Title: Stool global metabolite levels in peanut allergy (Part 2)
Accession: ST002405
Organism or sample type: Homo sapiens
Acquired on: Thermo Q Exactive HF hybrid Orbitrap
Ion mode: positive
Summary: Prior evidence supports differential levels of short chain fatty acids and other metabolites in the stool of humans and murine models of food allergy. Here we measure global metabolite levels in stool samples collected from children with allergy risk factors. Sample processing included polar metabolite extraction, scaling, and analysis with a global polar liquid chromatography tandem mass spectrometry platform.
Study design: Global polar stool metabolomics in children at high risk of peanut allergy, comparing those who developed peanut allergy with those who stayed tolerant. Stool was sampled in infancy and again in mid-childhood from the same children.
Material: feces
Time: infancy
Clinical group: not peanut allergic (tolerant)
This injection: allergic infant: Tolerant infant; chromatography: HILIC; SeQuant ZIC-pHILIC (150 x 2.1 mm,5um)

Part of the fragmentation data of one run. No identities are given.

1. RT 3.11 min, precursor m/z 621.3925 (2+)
high (> 50 %): m/z 621.394
mid (10–50 %): m/z 89.060 133.086 612.880
low (≤ 10 %): m/z 58.042 73.029 73.066 80.055 87.045 102.068 124.081 155.099 177.112 221.138

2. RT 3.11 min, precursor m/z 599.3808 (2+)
high (> 50 %): m/z 599.380
mid (10–50 %): m/z 89.060 133.086 590.867
low (≤ 10 %): m/z 58.042 73.029 73.066 80.055 87.045 102.068 124.081 155.099 177.112 221.139

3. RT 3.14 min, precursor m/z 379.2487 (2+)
high (> 50 %): m/z 89.060 362.222
mid (10–50 %): m/z 73.029 102.068 133.086 177.112 199.125 221.139 370.736
low (≤ 10 %): m/z 80.055 124.081 155.099 243.152 265.165

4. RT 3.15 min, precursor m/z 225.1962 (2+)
high (> 50 %): m/z 225.196
mid (10–50 %): m/z 100.113
low (≤ 10 %): m/z 55.055 61.041 74.851 78.083 81.650 83.086 85.526 107.877 143.118 184.474

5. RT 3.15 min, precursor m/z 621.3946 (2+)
high (> 50 %): m/z 621.393
mid (10–50 %): m/z 89.060 133.086 612.880
low (≤ 10 %): m/z 58.042 73.029 80.055 87.045 102.068 124.081 146.094 155.099 177.112 213.123

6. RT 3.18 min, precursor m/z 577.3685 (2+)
high (> 50 %): m/z 577.367
mid (10–50 %): m/z 89.060 133.086 568.854
low (≤ 10 %): m/z 58.042 73.029 80.055 87.045 102.068 124.081 131.070 155.099 177.112 221.138

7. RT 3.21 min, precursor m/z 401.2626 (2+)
high (> 50 %): m/z 89.060 133.086 384.235 392.748
mid (10–50 %): m/z 73.029 102.068 177.112
low (≤ 10 %): m/z 58.042 87.045 155.099 199.126 221.139 243.151 401.266

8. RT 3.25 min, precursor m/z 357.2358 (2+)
high (> 50 %): m/z 89.060 340.209
mid (10–50 %): m/z 67.055 73.029 81.071 93.070 95.086 105.070 119.086 133.086 177.112 215.179 339.268 348.723

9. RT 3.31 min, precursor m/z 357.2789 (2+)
high (> 50 %): m/z 357.279
mid (10–50 %): m/z 81.071 340.209
low (≤ 10 %): m/z 67.055 79.055 89.060 91.055 93.070 95.086 105.070 107.086 119.086 215.180 339.268

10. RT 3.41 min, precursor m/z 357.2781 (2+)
high (> 50 %): m/z 357.279
mid (10–50 %): m/z 81.071
low (≤ 10 %): m/z 67.055 79.055 91.055 93.071 95.086 105.070 107.086 109.102 119.086 135.117 215.179 339.268

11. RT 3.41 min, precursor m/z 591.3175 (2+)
high (> 50 %): m/z 343.165 591.317
mid (10–50 %): m/z 136.076 211.123
low (≤ 10 %): m/z 196.100 210.115 223.123 224.131 225.139 239.154 269.129 283.144 466.234 467.242

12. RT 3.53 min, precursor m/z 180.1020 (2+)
high (> 50 %): m/z 121.065
mid (10–50 %): m/z 103.055 138.092 180.102
low (≤ 10 %): m/z 53.040 77.039 91.055 93.071 95.050 105.046 120.081 121.089

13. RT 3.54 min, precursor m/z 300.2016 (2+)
high (> 50 %): m/z 283.175
mid (10–50 %): m/z 89.060 133.086 177.112
low (≤ 10 %): m/z 90.056 195.123 213.091 239.149 282.171 300.198

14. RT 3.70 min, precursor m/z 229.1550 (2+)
high (> 50 %): m/z 86.097 116.071
mid (10–50 %): m/z 70.066 193.123 229.155
low (≤ 10 %): m/z 69.071 81.071 91.055 105.070 133.101 147.117 165.128 175.112 211.132

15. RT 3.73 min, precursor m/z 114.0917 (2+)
high (> 50 %): m/z 114.092
low (≤ 10 %): m/z 55.055 58.066 69.071 70.066 71.086 72.081 79.055 96.081 97.065

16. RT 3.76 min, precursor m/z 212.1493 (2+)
high (> 50 %): m/z 89.060 195.113 195.122
mid (10–50 %): m/z 58.066 70.066 72.082 98.061 125.072 133.086 177.112
low (≤ 10 %): m/z 90.092 123.011 151.096 167.118

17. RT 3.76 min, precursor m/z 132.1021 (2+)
high (> 50 %): m/z 58.066 76.076
mid (10–50 %): m/z 57.034 86.097 114.092 132.102
low (≤ 10 %): m/z 72.082 77.943 77.989 81.493 81.498 81.512 85.214 93.520

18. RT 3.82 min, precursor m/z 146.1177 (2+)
high (> 50 %): m/z 118.065
mid (10–50 %): m/z 60.045 69.071 72.045 86.097 90.092 91.055 104.108 128.107 146.118
low (≤ 10 %): m/z 72.082 85.324 89.080 117.058

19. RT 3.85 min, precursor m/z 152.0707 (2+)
high (> 50 %): m/z 110.060 152.071
low (≤ 10 %): m/z 65.039 82.066 92.050 93.034 93.058 109.053 111.044 121.040 134.060

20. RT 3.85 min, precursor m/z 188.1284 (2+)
high (> 50 %): m/z 142.123
mid (10–50 %): m/z 146.137 188.128
low (≤ 10 %): m/z 56.050 69.071 70.066 71.074 72.082 86.061 86.097 87.101 100.076 129.111 145.134

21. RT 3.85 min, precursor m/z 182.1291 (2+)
high (> 50 %): m/z 95.061 182.129
mid (10–50 %): m/z 112.087 136.076 164.070 164.119
low (≤ 10 %): m/z 68.050 77.830 77.939 83.061 85.209 85.251 91.055 132.018

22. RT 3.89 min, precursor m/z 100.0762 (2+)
high (> 50 %): m/z 100.076
mid (10–50 %): m/z 56.050
low (≤ 10 %): m/z 55.055 70.066 71.074 72.081 81.408 81.449 82.066 83.086

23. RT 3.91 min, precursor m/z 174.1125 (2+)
high (> 50 %): m/z 115.095 132.122
mid (10–50 %): m/z 57.071 72.045 72.082 73.085 86.097 90.056 114.092 128.107 131.118 132.102 146.060 156.102

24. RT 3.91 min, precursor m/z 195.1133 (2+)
high (> 50 %): m/z 195.113
mid (10–50 %): m/z 70.066 89.060
low (≤ 10 %): m/z 55.055 80.050 97.077 98.061 107.071 122.097 125.071 133.086 151.096 154.074 167.118

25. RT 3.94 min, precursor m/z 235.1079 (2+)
high (> 50 %): m/z 86.097
mid (10–50 %): m/z 235.108
low (≤ 10 %): m/z 58.066 91.055 116.050 118.066 120.081 145.076 147.092 161.107 173.071 189.102 191.081 217.098

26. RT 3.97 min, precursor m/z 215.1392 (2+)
high (> 50 %): m/z 86.097
mid (10–50 %): m/z 102.055 215.139
low (≤ 10 %): m/z 56.050 69.071 70.066 72.082 85.846 85.879 112.113 116.071 144.102 151.075 210.158

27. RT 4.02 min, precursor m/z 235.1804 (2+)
high (> 50 %): m/z 86.097
mid (10–50 %): m/z 235.181
low (≤ 10 %): m/z 58.066 91.055 118.066 120.081 145.076 147.092 161.107 191.081 217.097

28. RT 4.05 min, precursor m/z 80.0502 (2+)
high (> 50 %): m/z 80.050
low (≤ 10 %): m/z 53.039

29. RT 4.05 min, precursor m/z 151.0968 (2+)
high (> 50 %): m/z 89.060
low (≤ 10 %): m/z 70.696 77.921 77.942 81.426 81.553 85.161 85.167 86.362 107.071 130.086 132.476 133.086 151.097

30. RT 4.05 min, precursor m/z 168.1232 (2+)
high (> 50 %): m/z 89.060 151.097
mid (10–50 %): m/z 95.061
low (≤ 10 %): m/z 77.666 77.755 81.172 84.887 107.071 109.077 112.087 124.022 133.085 135.014 150.103

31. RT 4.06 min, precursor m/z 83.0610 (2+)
high (> 50 %): m/z 83.061
low (≤ 10 %): m/z 64.410 71.858 71.952 72.014 75.044 75.197 77.937 78.256 78.340 78.414 85.528 85.677 98.653

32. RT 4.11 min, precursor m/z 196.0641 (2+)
high (> 50 %): m/z 126.022
mid (10–50 %): m/z 71.050 137.060
low (≤ 10 %): m/z 70.066 71.069 91.055 95.061 98.061 125.071 126.075 136.076 154.087 168.122 196.063

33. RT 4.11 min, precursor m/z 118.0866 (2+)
high (> 50 %): m/z 58.066
mid (10–50 %): m/z 72.082 76.076 100.076
low (≤ 10 %): m/z 74.515 77.766 77.789 77.823 77.938 81.284 85.020 93.309 102.871 118.086

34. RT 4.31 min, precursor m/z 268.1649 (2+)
high (> 50 %): m/z 268.166
mid (10–50 %): m/z 70.066 84.081 125.071 209.129 226.155
low (≤ 10 %): m/z 97.077 98.061 109.076 126.092 138.078 154.074 195.113 226.179

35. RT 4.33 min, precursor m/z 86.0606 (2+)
high (> 50 %): m/z 86.061
low (≤ 10 %): m/z 68.050 69.034 69.071

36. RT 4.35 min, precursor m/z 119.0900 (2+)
high (> 50 %): m/z 58.066 59.069 101.080
mid (10–50 %): m/z 76.077 77.080
low (≤ 10 %): m/z 75.384 78.697 78.719 82.233 90.059 94.398 96.220 119.090 121.777

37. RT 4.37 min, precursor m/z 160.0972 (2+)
high (> 50 %): m/z 90.056 142.086
mid (10–50 %): m/z 71.050 72.045 72.081 100.076 101.080 114.092 118.086 160.097
low (≤ 10 %): m/z 58.066 78.926 86.345 104.071

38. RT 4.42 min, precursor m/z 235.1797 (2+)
high (> 50 %): m/z 110.072
mid (10–50 %): m/z 70.066 81.046 82.053 83.061 93.045 207.124
low (≤ 10 %): m/z 56.050 86.097 121.040 162.103 166.061

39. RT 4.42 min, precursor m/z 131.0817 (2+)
high (> 50 %): m/z 88.076
mid (10–50 %): m/z 70.066 131.082
low (≤ 10 %): m/z 70.030 114.056

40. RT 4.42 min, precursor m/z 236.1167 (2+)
high (> 50 %): m/z 110.072 111.075
mid (10–50 %): m/z 70.066 71.069 81.045 82.053 83.056 83.061 84.064 86.097 93.045 94.049 163.106 208.128

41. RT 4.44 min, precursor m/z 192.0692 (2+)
high (> 50 %): m/z 104.053 144.066 150.059
mid (10–50 %): m/z 56.050 61.012 98.061 133.032 146.063
low (≤ 10 %): m/z 54.126 81.990 82.020 85.767 89.803 102.055

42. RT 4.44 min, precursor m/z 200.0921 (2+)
high (> 50 %): m/z 154.086 200.092
mid (10–50 %): m/z 81.034 84.045 126.091
low (≤ 10 %): m/z 70.066 81.277 85.014 93.298 114.067 126.075 130.050 182.081 182.101

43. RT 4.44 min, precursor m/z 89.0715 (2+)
high (> 50 %): m/z 72.045
mid (10–50 %): m/z 89.072
low (≤ 10 %): m/z 72.082

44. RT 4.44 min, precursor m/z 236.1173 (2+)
high (> 50 %): m/z 110.072 111.075
mid (10–50 %): m/z 70.066 71.069 81.045 82.053 83.056 83.061 84.064 86.097 93.045 94.049 163.106 208.128

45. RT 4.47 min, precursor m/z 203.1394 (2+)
high (> 50 %): m/z 86.097
mid (10–50 %): m/z 203.140
low (≤ 10 %): m/z 58.937 69.071 78.581 82.114 82.147 85.890 85.925 96.226 100.076 107.881 184.482 211.080

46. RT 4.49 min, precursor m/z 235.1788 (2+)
high (> 50 %): m/z 110.072
mid (10–50 %): m/z 70.066 81.045 82.053 83.061 93.045 166.061
low (≤ 10 %): m/z 56.050 86.097 121.040 154.074 162.102 207.124

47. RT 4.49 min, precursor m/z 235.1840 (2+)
high (> 50 %): m/z 110.072
mid (10–50 %): m/z 70.066 81.045 82.053 83.061 93.045
low (≤ 10 %): m/z 86.097 98.060 121.040 138.066 162.103 166.061 207.124 217.108

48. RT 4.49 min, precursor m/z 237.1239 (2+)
high (> 50 %): m/z 237.124
mid (10–50 %): m/z 110.072
low (≤ 10 %): m/z 70.066 71.069 81.045 82.053 83.056 83.061 84.064 93.045 94.049 111.075 112.079 120.081

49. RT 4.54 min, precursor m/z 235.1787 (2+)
high (> 50 %): m/z 110.072
mid (10–50 %): m/z 70.066 81.045 82.053 83.061 93.045
low (≤ 10 %): m/z 86.097 121.040 162.103 166.061 207.124

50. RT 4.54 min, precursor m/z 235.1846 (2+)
high (> 50 %): m/z 110.072
mid (10–50 %): m/z 70.066 81.045 82.053 83.061 93.045
low (≤ 10 %): m/z 121.040 162.103 166.061 207.124

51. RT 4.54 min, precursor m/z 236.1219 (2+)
high (> 50 %): m/z 236.122
mid (10–50 %): m/z 110.072
low (≤ 10 %): m/z 70.066 71.069 81.046 82.053 83.056 83.061 84.064 93.045 94.049 111.075 163.106 208.128

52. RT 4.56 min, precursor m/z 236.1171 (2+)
high (> 50 %): m/z 70.066 110.072 111.075
mid (10–50 %): m/z 71.069 81.045 82.053 83.056 83.061 84.064 93.045 94.049 163.107 167.065 208.127

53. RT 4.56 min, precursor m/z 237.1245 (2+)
high (> 50 %): m/z 237.124
mid (10–50 %): m/z 110.072
low (≤ 10 %): m/z 70.066 71.069 81.045 82.053 83.056 83.061 84.064 93.045 111.075 112.079 120.081 209.130

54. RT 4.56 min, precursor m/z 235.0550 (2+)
high (> 50 %): m/z 110.072
mid (10–50 %): m/z 70.066 82.053 83.061 93.045
low (≤ 10 %): m/z 81.045 86.097 121.041 138.066 154.074 162.103 166.061 207.124 217.109

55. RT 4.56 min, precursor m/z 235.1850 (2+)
high (> 50 %): m/z 110.072
mid (10–50 %): m/z 70.066 82.053 83.061 93.045 166.061 207.124
low (≤ 10 %): m/z 81.045 86.097 95.061 121.040 138.066 162.103 217.109

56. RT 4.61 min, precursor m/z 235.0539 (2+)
high (> 50 %): m/z 110.072
mid (10–50 %): m/z 70.066 81.045 82.053 83.061 93.045 166.061
low (≤ 10 %): m/z 121.040 162.103 207.124

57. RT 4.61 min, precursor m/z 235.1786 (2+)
high (> 50 %): m/z 110.072
mid (10–50 %): m/z 70.066 81.045 82.053 83.061 93.045
low (≤ 10 %): m/z 121.040 162.103 166.061 207.124

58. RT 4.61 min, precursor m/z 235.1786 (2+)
high (> 50 %): m/z 110.072
mid (10–50 %): m/z 70.066 81.045 82.053 83.061 93.045
low (≤ 10 %): m/z 56.050 95.061 121.040 154.074 162.103 166.061 207.125

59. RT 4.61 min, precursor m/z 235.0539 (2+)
high (> 50 %): m/z 110.072
mid (10–50 %): m/z 70.066 81.045 82.053 83.061 93.045
low (≤ 10 %): m/z 56.050 95.061 121.040 154.074 162.103 166.061 207.124 217.109

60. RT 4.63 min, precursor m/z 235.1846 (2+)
high (> 50 %): m/z 110.072
mid (10–50 %): m/z 70.066 81.045 82.053 83.061 93.045 207.124
low (≤ 10 %): m/z 95.061 98.061 138.066 154.074 162.102 166.061 217.109

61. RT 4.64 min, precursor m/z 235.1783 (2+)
high (> 50 %): m/z 110.072
mid (10–50 %): m/z 70.066 81.045 82.053 83.061 93.045 166.061 207.124
low (≤ 10 %): m/z 86.097 162.103 217.109

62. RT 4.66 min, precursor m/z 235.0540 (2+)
high (> 50 %): m/z 110.072
mid (10–50 %): m/z 70.066 81.045 82.053 83.061 93.045
low (≤ 10 %): m/z 95.061 121.040 121.076 138.066 162.103 166.061 207.124 217.109

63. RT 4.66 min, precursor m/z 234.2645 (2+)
high (> 50 %): m/z 78.109 78.114 78.118 78.139 85.375 85.380 89.369 89.391 89.462 93.698 93.704 108.672 182.734 184.487

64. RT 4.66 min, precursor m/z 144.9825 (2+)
high (> 50 %): m/z 121.966
mid (10–50 %): m/z 62.930 144.983
low (≤ 10 %): m/z 81.524 85.255 85.274 85.359 86.060 89.287 96.225 103.956 107.882 132.199 151.559

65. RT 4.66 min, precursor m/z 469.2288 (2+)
high (> 50 %): m/z 235.119
mid (10–50 %): m/z 110.072
low (≤ 10 %): m/z 70.066 82.053 83.061 93.045

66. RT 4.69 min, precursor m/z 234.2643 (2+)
high (> 50 %): m/z 58.937 79.086 79.149 79.154 79.161 79.188 79.194 82.685 82.705 86.507 86.513 86.560 96.228 107.879

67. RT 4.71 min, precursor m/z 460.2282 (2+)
high (> 50 %): m/z 235.119
mid (10–50 %): m/z 110.072
low (≤ 10 %): m/z 70.066 82.053 83.061 93.045

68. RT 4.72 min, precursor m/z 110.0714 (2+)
high (> 50 %): m/z 110.072
mid (10–50 %): m/z 72.007 78.404 78.418 83.061 93.046
low (≤ 10 %): m/z 78.423 78.467 81.959 82.023 85.710 85.725 85.765 94.086

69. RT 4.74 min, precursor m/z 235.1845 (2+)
high (> 50 %): m/z 110.072
mid (10–50 %): m/z 70.066 82.053 83.061 93.045 162.103 166.061 207.124
low (≤ 10 %): m/z 81.045 86.097

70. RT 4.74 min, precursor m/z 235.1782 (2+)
high (> 50 %): m/z 110.072
mid (10–50 %): m/z 70.066 81.045 82.053 83.061 93.045
low (≤ 10 %): m/z 95.061 121.040 162.102 166.061 207.124 217.108

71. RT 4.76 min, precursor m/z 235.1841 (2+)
high (> 50 %): m/z 110.072
mid (10–50 %): m/z 70.066 82.053 83.061 93.045
low (≤ 10 %): m/z 81.045 95.061 121.040 121.077 138.066 154.074 162.103 166.061 207.124

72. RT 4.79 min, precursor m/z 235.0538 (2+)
high (> 50 %): m/z 110.072
mid (10–50 %): m/z 70.066 81.045 82.053 83.061 93.045
low (≤ 10 %): m/z 56.050 95.061 121.040 121.077 137.071 162.102 166.061 207.124

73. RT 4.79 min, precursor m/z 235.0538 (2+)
high (> 50 %): m/z 110.072
mid (10–50 %): m/z 70.066 81.045 82.053 83.061 93.045
low (≤ 10 %): m/z 56.050 121.040 138.066 154.074 162.103 166.061 207.124 217.109

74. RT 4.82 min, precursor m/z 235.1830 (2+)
high (> 50 %): m/z 110.072
mid (10–50 %): m/z 70.066 81.045 82.053 83.061 93.045 162.103 166.061 207.124
low (≤ 10 %): m/z 56.050 138.066 217.109

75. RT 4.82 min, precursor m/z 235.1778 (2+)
high (> 50 %): m/z 110.072
mid (10–50 %): m/z 70.066 81.045 82.053 83.061 93.045
low (≤ 10 %): m/z 56.050 95.061 98.060 121.040 154.074 162.103 166.061 207.124

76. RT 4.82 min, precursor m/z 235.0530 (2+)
high (> 50 %): m/z 110.072
mid (10–50 %): m/z 70.066 81.045 82.053 83.061 93.045
low (≤ 10 %): m/z 56.050 95.061 121.040 121.076 154.074 162.103 166.061 207.124

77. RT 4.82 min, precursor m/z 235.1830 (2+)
high (> 50 %): m/z 110.072
mid (10–50 %): m/z 70.066 81.045 82.053 83.061 93.045
low (≤ 10 %): m/z 56.050 86.097 95.061 121.040 154.074 162.103 166.061 207.124

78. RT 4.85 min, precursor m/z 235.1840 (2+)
high (> 50 %): m/z 110.072
mid (10–50 %): m/z 70.066 81.046 82.053 83.061 93.045
low (≤ 10 %): m/z 121.040 162.103 166.061 207.124 209.904

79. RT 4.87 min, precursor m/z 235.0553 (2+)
high (> 50 %): m/z 110.072
mid (10–50 %): m/z 70.066 81.045 82.053 83.061 93.045 162.103
low (≤ 10 %): m/z 56.050 95.061 121.040 138.066 166.061 207.124 217.109

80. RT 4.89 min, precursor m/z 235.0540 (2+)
high (> 50 %): m/z 110.072
mid (10–50 %): m/z 70.066 82.053 83.061 93.045
low (≤ 10 %): m/z 56.050 81.045 86.097 95.061 121.040 138.067 162.103 166.061 207.124

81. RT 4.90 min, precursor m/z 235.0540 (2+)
high (> 50 %): m/z 110.072
mid (10–50 %): m/z 70.066 82.053 83.061 93.045
low (≤ 10 %): m/z 56.050 81.045 95.061 98.060 121.040 154.074 162.103 166.061 207.124

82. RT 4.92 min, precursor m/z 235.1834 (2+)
high (> 50 %): m/z 110.072
mid (10–50 %): m/z 70.066 81.045 82.053 83.061 93.045
low (≤ 10 %): m/z 95.061 121.040 138.066 154.074 162.103 166.062 207.124 217.109

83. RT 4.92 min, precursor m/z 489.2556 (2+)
high (> 50 %): m/z 235.119
mid (10–50 %): m/z 110.072
low (≤ 10 %): m/z 70.066 81.045 82.053 83.061 93.045 162.103 489.257

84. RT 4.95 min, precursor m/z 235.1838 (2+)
high (> 50 %): m/z 110.072
mid (10–50 %): m/z 70.066 81.045 82.053 83.061 93.045 166.061 207.124
low (≤ 10 %): m/z 56.050 95.061 121.040 138.067 162.103 217.109

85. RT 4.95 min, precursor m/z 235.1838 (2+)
high (> 50 %): m/z 110.072
mid (10–50 %): m/z 70.066 81.045 82.053 83.061 93.045
low (≤ 10 %): m/z 56.050 86.097 95.061 121.040 162.103 166.061 207.124 217.109

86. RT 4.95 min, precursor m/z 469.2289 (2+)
high (> 50 %): m/z 235.119
mid (10–50 %): m/z 110.072 215.139
low (≤ 10 %): m/z 70.066 70.694 72.082 81.046 82.054 83.061 93.046 96.222 107.873 116.071 238.120

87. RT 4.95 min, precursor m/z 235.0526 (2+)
high (> 50 %): m/z 110.072
mid (10–50 %): m/z 70.066 81.045 82.053 83.061 93.045
low (≤ 10 %): m/z 95.061 98.060 121.040 154.074 162.103 166.061 207.124 217.109

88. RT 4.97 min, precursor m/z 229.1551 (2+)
high (> 50 %): m/z 86.097 116.071
mid (10–50 %): m/z 70.066 211.108 229.155
low (≤ 10 %): m/z 69.071 85.966 98.061 121.785 139.087 155.081 165.103 209.904 212.100

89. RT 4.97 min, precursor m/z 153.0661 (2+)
high (> 50 %): m/z 153.066
low (≤ 10 %): m/z 67.042 70.066 78.034 80.050 82.066 84.045 92.050 96.045 108.045 110.061 122.024 126.055 136.040

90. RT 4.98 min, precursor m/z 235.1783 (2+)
high (> 50 %): m/z 110.072
mid (10–50 %): m/z 70.066 81.045 82.053 83.061 93.045 207.124
low (≤ 10 %): m/z 86.097 121.040 138.066 162.102 166.061 217.109

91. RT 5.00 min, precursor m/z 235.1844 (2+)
high (> 50 %): m/z 110.072
mid (10–50 %): m/z 70.066 82.053 83.061 93.045 162.103 166.061 207.124
low (≤ 10 %): m/z 81.045 86.097 138.066 217.108
